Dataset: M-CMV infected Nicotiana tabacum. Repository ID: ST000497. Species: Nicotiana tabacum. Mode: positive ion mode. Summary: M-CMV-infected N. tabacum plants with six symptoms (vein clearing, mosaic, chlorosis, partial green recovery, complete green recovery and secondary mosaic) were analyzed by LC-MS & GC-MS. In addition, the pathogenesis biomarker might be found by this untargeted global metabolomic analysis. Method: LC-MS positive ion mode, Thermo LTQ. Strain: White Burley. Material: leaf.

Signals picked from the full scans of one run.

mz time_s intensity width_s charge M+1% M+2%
230.2 129 2.9e4 3 - - -
160.2 129 2.2e4 5 - - -
336.2 129 2.0e4 2 - - -
388.4 129 1.5e4 2 - - -
252.1 129 6.0e4 2 - - -
212.1 129 3.3e4 2 - - -
253.2 129 2.1e4 2 - - -
208.1 131 5.2e4 2 - - -
294.2 131 1.6e4 4 - - -
130.1 132 3.9e4 2 - - -
158.2 132 2.6e4 3 - - -
231.2 132 1.5e4 5 - - -
301.1 132 6.8e4 2 - - -
726.6 132 1.8e4 1 1 60 -
526.6 132 1.7e4 3 - - -
191.1 132 1.7e4 2 - - -
483.4 132 2.2e4 1 - - -
246.2 132 1.8e4 8 - - -
245.1 132 1.5e4 3 - - -
439.1 133 5.8e4 2 1 22 -
438.3 133 2.2e4 2 - - -
257.3 133 1.9e4 2 - - -
177.1 133 1.8e4 3 - - -
223.2 133 1.8e4 2 - - -
144.1 133 1.7e4 8 - - -
146.1 133 3.8e4 5 - - -
334.2 134 2.0e4 2 - - -
330.2 134 1.7e4 2 - - -
490.1 134 7.3e4 1 1 24 11
307.3 134 3.2e4 4 - - -
303.4 134 3.0e4 4 - - -
526.1 134 2.2e4 1 1 51 -
442.3 134 1.9e4 2 1 35 -
312.3 134 1.9e4 2 - - -
440.4 134 1.4e4 1 - - -
455.4 134 1.4e4 1 - - -
232.2 134 7.8e4 2 - - -
515.2 134 3.5e4 2 1 54 30
441.2 134 2.5e4 2 - - -
681.4 134 2.2e4 1 - - -
682.4 134 1.9e4 1 - - -
518.2 134 1.6e4 3 - - -
417.3 135 4.4e4 2 - - -
82.8 135 3.1e4 4 - - -
579.2 135 2.9e4 2 1 22 19
306.3 135 2.0e4 3 - - -
192.2 135 1.6e4 3 - - -
367.2 135 4.6e4 2 - - -
554.1 135 2.4e4 1 1 56 -
178.2 135 1.9e4 2 - - -
549.1 136 4.5e4 2 1 40 -
407.6 136 2.0e4 3 - - -
483.0 136 6.2e4 3 1 36 -
430.9 136 4.8e4 2 - - -
482.5 136 4.5e4 2 - - -
188.2 136 2.6e4 3 - - -
666.2 136 2.2e4 3 1 45 -
669.2 136 1.8e4 2 1 42 -
335.8 136 1.7e4 2 - - -
227.1 136 7.1e4 2 1 20 -
567.2 136 1.7e4 1 1 40 -
385.4 137 2.0e4 2 - - -
338.2 137 1.4e4 2 - - -
380.1 137 1.4e4 4 - - -
276.2 138 1.8e4 3 - - -
284.2 138 1.8e4 4 - - -
245.0 138 1.6e4 4 - - -
342.2 138 1.5e4 2 - - -
351.4 138 3.0e4 2 1 32 -
261.2 138 2.5e4 2 - - -
882.8 138 2.5e4 2 1 54 -
294.5 138 1.8e4 3 - - -
239.2 138 1.7e4 2 - - -
119.0 138 1.5e4 23 - - -
303.4 139 3.8e4 3 - - -
270.2 139 3.2e4 2 - - -
236.1 139 2.9e4 5 - - -
281.2 139 1.9e4 8 - - -
356.2 139 1.5e4 3 - - -
335.1 139 1.5e4 5 - - -
275.3 139 1.5e4 3 - - -
164.1 139 6.4e4 12 - - -
599.6 140 7.4e4 2 1 37 -
726.6 140 3.1e4 2 1 34 14
635.2 140 2.3e4 2 - - -
409.0 140 2.0e4 3 - - -
407.4 140 1.8e4 3 - - -
301.1 140 7.4e4 2 - - -
208.1 140 5.1e4 2 - - -
213.1 140 2.0e4 4 - - -
312.2 140 1.9e4 3 - - -
550.4 140 1.8e4 2 1 28 -
295.9 141 3.1e4 2 - - -
564.5 141 2.5e4 2 - - -
238.1 141 1.6e4 2 - - -
387.1 141 3.9e4 2 1 37 -
392.2 141 2.1e4 3 1 30 -
231.2 141 6.8e4 2 - - -
342.2 141 2.0e4 3 1 38 -
176.1 142 6.9e4 2 1 18 -
